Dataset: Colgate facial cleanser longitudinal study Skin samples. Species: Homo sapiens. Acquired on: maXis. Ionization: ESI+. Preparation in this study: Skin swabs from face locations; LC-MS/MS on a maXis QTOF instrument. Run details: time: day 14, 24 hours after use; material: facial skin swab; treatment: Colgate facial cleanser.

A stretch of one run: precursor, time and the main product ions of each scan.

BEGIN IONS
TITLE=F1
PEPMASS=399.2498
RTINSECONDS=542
143.008 21
173.119 23
190.965 15
199.088 13
227.087 15
241.181 16
265.140 13
296.298 19
297.210 18
299.159 62
315.279 8
351.262 21
381.307 4
397.158 11
397.348 44
399.256 100
END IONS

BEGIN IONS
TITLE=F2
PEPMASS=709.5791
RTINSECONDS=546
95.090 13
99.078 13
104.068 13
117.089 36
124.090 13
128.078 12
167.111 13
169.198 14
175.133 21
227.200 100
227.229 24
228.199 23
233.172 21
241.251 11
253.146 15
255.238 22
269.250 13
285.276 83
286.284 12
291.221 17
302.709 14
303.294 24
343.332 27
344.335 14
411.365 13
706.139 22
707.586 40
709.571 60
END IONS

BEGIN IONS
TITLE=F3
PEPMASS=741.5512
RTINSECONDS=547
147.065 3
149.069 4
233.174 3
239.092 4
281.054 5
281.247 6
282.249 4
283.052 4
291.216 4
299.059 36
300.062 9
301.056 6
326.976 4
344.979 7
355.073 7
356.066 6
359.026 19
360.031 5
415.039 7
416.027 6
429.089 12
430.083 6
503.111 20
504.115 4
505.110 6
738.598 5
739.593 3
741.547 100
END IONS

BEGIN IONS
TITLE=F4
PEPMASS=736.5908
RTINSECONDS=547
81.031 8
133.090 7
158.126 12
165.084 7
173.130 9
175.129 8
177.112 16
207.106 7
213.010 7
233.180 9
240.169 8
245.212 7
261.183 9
265.011 9
267.157 9
267.205 9
267.241 10
281.246 100
282.254 11
286.231 9
299.061 13
341.015 8
359.042 10
375.202 9
513.166 7
551.340 10
663.471 8
736.595 65
END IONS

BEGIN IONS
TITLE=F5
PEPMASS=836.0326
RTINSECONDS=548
115.078 36
117.093 50
135.115 17
173.156 16
175.085 14
176.135 34
228.897 25
233.171 39
245.934 25
316.195 20
343.167 17
359.217 18
359.949 18
543.968 21
548.938 23
585.379 18
621.423 18
657.012 18
663.457 21
664.462 15
696.005 24
735.478 15
796.584 15
807.996 68
809.002 42
832.615 21
833.623 24
836.042 100
END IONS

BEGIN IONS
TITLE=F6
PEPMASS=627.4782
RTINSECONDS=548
115.076 7
117.091 14
165.088 6
171.100 12
171.135 8
175.135 10
183.098 6
188.129 9
223.167 6
231.190 8
243.236 10
247.205 7
262.255 7
288.267 7
316.293 7
339.281 7
341.272 6
349.257 7
349.989 6
390.339 6
421.374 8
449.272 10
571.233 7
579.283 8
624.546 6
625.467 7
625.576 10
627.482 100
END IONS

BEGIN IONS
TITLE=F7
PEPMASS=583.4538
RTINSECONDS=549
101.057 3
134.058 2
159.097 3
199.163 1
233.164 4
253.175 2
255.234 3
266.245 3
280.262 2
342.302 5
369.359 3
384.378 3
395.323 2
397.356 3
449.367 2
501.912 2
536.495 1
543.959 2
547.473 2
548.358 1
563.465 2
564.545 2
568.524 2
577.928 1
580.490 2
580.545 4
581.549 2
583.453 100
END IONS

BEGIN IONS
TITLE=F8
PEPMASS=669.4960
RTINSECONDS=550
97.058 3
121.097 4
123.115 3
127.073 4
171.137 3
177.115 2
183.202 3
203.130 2
207.141 3
219.200 3
227.198 7
228.206 4
243.102 2
253.228 3
264.046 3
301.226 3
420.246 2
431.108 3
437.371 2
439.211 2
443.288 3
471.316 4
483.356 3
497.272 2
501.319 2
650.547 2
666.423 2
669.489 100
END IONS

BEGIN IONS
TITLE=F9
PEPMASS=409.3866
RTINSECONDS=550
95.084 93
105.069 89
109.104 100
110.100 61
113.078 23
123.110 62
165.157 45
175.130 38
191.175 79
199.146 69
203.176 54
231.178 94
271.237 69
328.301 51
353.317 69
END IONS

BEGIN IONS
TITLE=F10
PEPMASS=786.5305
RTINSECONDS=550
87.038 5
87.054 5
101.057 4
115.075 5
124.087 100
125.087 14
231.152 4
321.220 5
327.081 11
383.148 10
384.148 5
439.198 5
440.203 5
495.261 23
496.262 6
497.293 5
551.326 12
552.335 10
607.390 13
608.399 8
663.451 45
664.455 28
665.460 6
786.533 14
END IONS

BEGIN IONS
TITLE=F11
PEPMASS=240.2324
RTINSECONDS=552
123.086 30
240.231 100
END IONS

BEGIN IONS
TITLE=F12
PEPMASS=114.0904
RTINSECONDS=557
96.083 13
114.092 100
END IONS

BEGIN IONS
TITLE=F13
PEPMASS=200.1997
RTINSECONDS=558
169.055 17
200.202 100
END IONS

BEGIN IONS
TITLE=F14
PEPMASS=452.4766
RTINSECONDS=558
124.086 9
158.155 8
200.201 9
207.105 7
229.237 8
233.179 8
241.225 5
317.167 7
452.481 100
END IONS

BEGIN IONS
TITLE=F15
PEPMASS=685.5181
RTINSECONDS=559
87.046 10
117.091 20
118.085 8
119.084 14
133.091 9
172.140 8
175.135 16
176.136 9
179.137 7
183.104 14
191.109 9
233.174 9
247.246 8
265.141 6
268.986 8
281.249 6
301.281 8
309.280 10
321.238 8
323.259 7
407.302 16
560.490 8
577.456 6
599.949 9
603.447 6
641.982 10
670.575 7
685.520 100
END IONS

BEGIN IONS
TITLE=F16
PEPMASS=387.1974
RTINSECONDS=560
253.004 17
267.197 10
324.320 18
328.078 9
368.385 17
385.153 8
387.194 100
END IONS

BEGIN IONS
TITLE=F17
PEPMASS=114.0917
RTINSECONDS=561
97.033 14
114.092 100
END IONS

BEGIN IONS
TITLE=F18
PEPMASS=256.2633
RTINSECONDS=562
97.063 100
192.078 78
215.001 76
237.150 69
END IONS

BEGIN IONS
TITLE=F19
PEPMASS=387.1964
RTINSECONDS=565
177.128 11
197.081 14
251.163 13
291.049 9
303.060 20
339.351 18
341.192 17
385.240 6
385.299 36
385.361 17
387.196 100
END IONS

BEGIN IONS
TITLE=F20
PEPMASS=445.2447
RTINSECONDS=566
180.103 15
263.122 12
268.984 14
315.809 5
383.186 14
426.300 12
429.079 13
429.296 19
443.292 18
443.333 74
445.246 100
END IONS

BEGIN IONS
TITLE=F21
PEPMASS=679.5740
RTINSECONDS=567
101.095 22
115.113 84
117.090 59
119.087 22
155.182 19
173.153 57
174.162 14
175.129 57
177.159 12
197.229 42
198.228 14
233.179 20
251.183 13
255.269 79
266.282 16
281.200 14
283.262 30
289.203 17
291.216 38
307.280 13
313.308 100
314.316 23
349.262 17
371.356 24
429.400 15
597.953 12
677.406 31
679.573 49
END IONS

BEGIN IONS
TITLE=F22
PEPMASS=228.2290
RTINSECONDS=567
151.076 100
179.106 79
END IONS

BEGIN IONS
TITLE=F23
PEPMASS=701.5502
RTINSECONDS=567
89.060 4
120.084 5
133.098 3
183.112 4
243.208 3
253.214 4
267.139 3
273.162 4
281.259 5
289.200 3
291.217 4
311.800 3
313.209 3
321.273 3
338.950 3
349.259 8
361.232 4
407.320 4
422.344 4
443.300 4
444.293 4
660.426 3
680.626 3
698.507 6
698.982 3
699.539 36
699.642 5
701.549 100
END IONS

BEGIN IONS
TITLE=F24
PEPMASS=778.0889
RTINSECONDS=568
115.081 6
115.111 7
175.131 9
203.133 5
227.196 8
233.176 5
245.937 6
255.233 16
264.175 4
283.266 8
291.228 7
307.982 6
317.938 7
338.938 4
409.948 6
429.951 8
439.996 6
449.960 8
501.948 5
541.965 6
561.968 8
693.992 100
694.986 14
736.036 44
737.042 11
759.645 5
776.569 7
778.084 64
END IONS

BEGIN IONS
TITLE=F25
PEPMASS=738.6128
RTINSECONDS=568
115.110 7
117.090 5
134.089 6
147.103 7
175.132 7
176.150 5
195.150 5
199.165 5
221.141 7
227.202 22
228.204 9
233.172 7
245.183 5
283.263 100
284.260 16
284.290 6
289.241 6
405.265 5
409.379 7
411.363 5
429.084 9
472.345 6
677.537 6
678.557 5
735.454 10
736.454 10
736.614 7
738.607 72
END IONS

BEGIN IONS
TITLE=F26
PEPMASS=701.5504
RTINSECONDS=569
175.134 5
283.262 4
291.232 4
699.536 100
701.553 70
END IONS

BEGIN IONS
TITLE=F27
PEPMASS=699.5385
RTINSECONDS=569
176.133 2
185.152 2
217.200 2
229.214 2
233.180 4
235.168 2
284.265 7
285.267 3
290.241 2
291.158 3
299.055 2
309.275 3
311.219 2
396.385 2
417.226 3
431.296 2
454.385 2
473.277 2
485.299 2
485.347 2
499.364 4
535.437 2
596.485 2
657.479 2
696.583 2
697.582 2
697.635 2
699.537 100
END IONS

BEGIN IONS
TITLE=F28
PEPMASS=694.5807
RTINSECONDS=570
117.092 20
125.141 7
127.141 7
133.081 6
141.169 7
157.137 8
175.136 6
185.149 6
187.143 6
189.108 7
193.160 11
199.171 13
209.132 6
210.085 9
227.197 33
228.202 17
251.049 7
283.261 100
284.267 29
292.218 9
298.170 7
314.311 8
345.256 7
545.361 6
563.475 7
691.470 7
692.601 8
694.582 53
END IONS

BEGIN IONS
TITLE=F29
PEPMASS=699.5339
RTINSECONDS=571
87.048 3
99.041 2
121.102 2
135.113 2
159.141 5
173.162 2
179.088 2
197.229 1
283.267 2
284.272 4
285.274 2
307.256 2
323.263 2
337.106 2
355.279 3
363.171 1
413.264 3
429.289 2
443.308 2
444.309 2
545.394 2
636.589 2
661.583 2
678.548 3
695.588 2
696.562 3
697.519 2
699.539 100
END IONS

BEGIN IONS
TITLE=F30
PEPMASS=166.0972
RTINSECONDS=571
120.078 13
124.049 25
124.153 10
127.070 17
166.095 100
END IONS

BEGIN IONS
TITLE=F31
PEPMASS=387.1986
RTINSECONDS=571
223.073 7
223.128 12
225.105 3
225.148 17
234.152 8
235.170 12
283.152 9
299.064 9
309.209 14
311.216 8
329.009 8
338.333 7
341.197 7
351.265 11
369.280 9
385.286 14
387.201 100
END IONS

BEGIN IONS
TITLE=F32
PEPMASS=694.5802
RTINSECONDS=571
101.097 6
115.075 9
117.089 4
199.168 12
212.241 5
227.199 38
233.182 8
255.154 7
255.233 6
259.198 5
269.257 5
279.081 5
283.264 91
284.268 13
301.272 7
329.155 5
355.297 5
383.264 5
393.266 8
400.253 8
445.314 5
483.349 6
524.382 8
634.524 11
675.625 5
691.455 4
692.522 4
694.582 100
END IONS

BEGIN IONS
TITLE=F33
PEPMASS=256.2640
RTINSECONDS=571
206.096 23
209.201 26
239.170 15
256.267 100
END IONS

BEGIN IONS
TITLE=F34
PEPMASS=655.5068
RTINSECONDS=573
107.084 2
115.111 2
171.139 1
176.134 1
203.132 2
221.138 3
243.201 2
258.250 2
261.161 1
285.293 2
311.262 1
319.226 2
338.258 2
356.076 2
365.270 2
367.286 2
377.245 1
399.265 1
400.270 1
407.307 2
431.356 2
435.241 2
485.373 2
622.424 2
653.411 1
653.465 2
653.531 2
655.509 100
END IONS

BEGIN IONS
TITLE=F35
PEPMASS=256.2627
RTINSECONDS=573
127.146 18
137.092 12
141.052 18
149.131 13
203.181 10
230.245 18
239.131 15
256.266 100
END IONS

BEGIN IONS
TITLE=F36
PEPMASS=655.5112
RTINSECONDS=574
109.066 2
111.077 1
117.090 2
127.078 1
145.095 2
145.126 2
163.141 1
176.135 1
190.130 1
203.130 2
240.139 1
281.249 1
283.261 4
284.266 1
339.285 2
340.284 1
350.233 1
381.339 1
396.378 1
519.471 2
545.357 1
568.848 1
575.500 1
576.508 1
652.564 1
653.516 2
653.647 1
655.511 100
END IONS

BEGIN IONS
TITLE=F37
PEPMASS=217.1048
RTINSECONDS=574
95.051 24
199.162 5
217.103 100
END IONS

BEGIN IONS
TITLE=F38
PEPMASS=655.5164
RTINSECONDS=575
87.046 4
117.093 3
157.129 3
175.135 4
176.136 3
203.140 3
206.037 3
209.115 4
217.087 3
226.901 3
227.202 3
233.169 5
273.206 3
283.260 3
285.277 4
299.057 3
309.281 4
389.260 4
399.284 4
410.333 3
563.403 3
634.407 3
637.102 3
637.483 3
652.625 3
653.336 3
653.490 8
655.511 100
END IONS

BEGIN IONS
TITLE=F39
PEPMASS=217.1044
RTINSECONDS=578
121.104 24
139.037 15
217.105 100
END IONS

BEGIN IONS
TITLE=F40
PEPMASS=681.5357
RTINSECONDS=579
115.113 3
157.124 3
173.126 4
225.113 3
235.172 4
238.263 4
245.184 4
255.225 3
280.162 4
307.266 5
309.284 4
310.283 11
315.932 3
339.299 4
371.920 3
396.417 4
398.283 5
401.231 3
457.207 4
513.281 3
640.002 4
643.638 3
661.671 3
678.436 3
678.534 3
679.440 5
679.590 3
681.531 100
END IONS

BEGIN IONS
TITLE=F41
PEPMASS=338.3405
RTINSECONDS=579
87.043 32
125.129 22
153.129 68
164.086 47
175.133 73
184.992 100
281.211 43
294.172 73
319.223 69
319.283 39
321.329 78
336.337 70
END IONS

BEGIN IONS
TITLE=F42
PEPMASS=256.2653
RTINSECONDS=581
102.091 11
125.057 7
179.075 14
200.198 11
221.135 15
227.149 9
230.253 6
256.267 100
END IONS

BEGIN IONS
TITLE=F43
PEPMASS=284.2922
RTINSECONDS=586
95.086 45
169.043 55
209.119 45
214.102 15
215.890 35
240.231 50
251.906 50
261.891 61
266.149 28
267.204 28
267.275 34
279.910 47
280.912 75
282.279 100
END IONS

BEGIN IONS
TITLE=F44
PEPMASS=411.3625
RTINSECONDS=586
84.082 11
123.083 6
149.110 2
149.131 8
157.106 5
161.134 8
175.110 6
189.127 8
190.008 4
211.131 7
227.183 7
310.258 3
333.208 7
335.143 6
393.347 4
409.363 6
409.417 6
411.357 100
END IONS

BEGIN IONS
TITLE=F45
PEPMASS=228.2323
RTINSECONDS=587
109.062 5
151.114 10
165.099 5
172.073 7
193.165 22
199.101 13
209.156 14
210.144 2
228.235 100
END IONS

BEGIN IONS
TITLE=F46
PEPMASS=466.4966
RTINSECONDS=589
123.118 5
159.103 6
223.254 5
228.240 9
266.225 11
295.016 3
342.270 6
369.398 5
379.278 5
464.293 4
466.503 100
END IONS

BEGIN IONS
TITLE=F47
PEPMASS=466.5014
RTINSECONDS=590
141.069 2
157.085 7
177.166 6
183.210 7
220.212 7
239.149 10
242.247 7
270.273 6
278.216 5
292.873 5
311.151 4
419.074 5
421.363 3
424.124 4
431.203 6
451.388 4
463.387 3
464.312 4
464.407 4
464.538 2
466.495 100
END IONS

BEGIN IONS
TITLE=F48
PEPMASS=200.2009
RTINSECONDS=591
144.104 12
200.202 100
END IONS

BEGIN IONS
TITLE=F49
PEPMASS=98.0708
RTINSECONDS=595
97.072 10
98.072 100
END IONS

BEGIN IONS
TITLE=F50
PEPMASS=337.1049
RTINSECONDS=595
133.005 7
180.036 2
200.957 6
226.946 6
251.033 9
280.772 2
297.172 3
329.748 3
334.232 3
335.179 7
335.228 7
337.103 100
END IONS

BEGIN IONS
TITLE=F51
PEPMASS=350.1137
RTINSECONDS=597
210.006 5
228.024 7
229.012 11
268.061 97
269.059 12
270.060 25
309.087 100
310.090 20
311.084 31
END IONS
